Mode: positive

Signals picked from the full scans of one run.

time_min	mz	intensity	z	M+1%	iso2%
7.81	169.977	1.4e1	-	-	-
7.81	112.515	8.9e0	-	-	-
7.84	141.964	4.1e1	-	-	-
7.85	241.884	1.5e1	-	-	-
7.86	102.018	1.7e1	-	-	-
7.86	117.940	8.3e0	-	-	-
7.86	143.957	1.1e1	-	-	-
7.87	186.958	5.0e1	-	-	-
7.91	115.971	1.9e1	-	-	-
7.92	141.960	3.3e1	-	-	-
7.92	111.991	1.4e1	-	-	-
7.92	1461.548	8.1e0	-	-	-
7.94	171.996	1.3e1	-	-	-
7.94	258.879	1.2e1	-	-	-
7.96	130.013	2.3e1	-	-	-
7.96	154.995	2.0e1	-	-	-
7.97	113.020	1.0e1	-	-	-
7.98	128.955	5.6e1	-	-	-
7.99	110.024	3.0e1	-	-	-
7.99	171.990	1.4e1	-	-	-
8.01	111.986	2.2e1	-	-	-
8.02	130.008	2.1e1	-	-	-
8.02	112.963	1.9e1	-	-	-
8.06	139.993	1.5e1	-	-	-
8.06	100.015	8.1e0	-	-	-
8.08	112.023	3.9e1	-	-	-
8.09	141.964	5.2e1	-	-	-
8.09	130.012	2.4e1	-	-	-
8.10	110.021	3.5e1	-	-	-
8.10	182.976	2.2e1	-	-	-
8.10	159.966	1.5e1	-	-	-
8.11	111.526	1.2e1	-	-	-
8.11	137.979	8.1e0	-	-	-
8.13	113.019	9.4e0	-	-	-
8.14	149.025	1.2e1	-	-	-
8.15	112.965	1.6e1	-	-	-
8.15	126.963	9.1e0	-	-	-
8.15	139.028	8.1e0	-	-	-
8.16	169.977	1.8e1	-	-	-
8.22	171.992	1.3e1	-	-	-
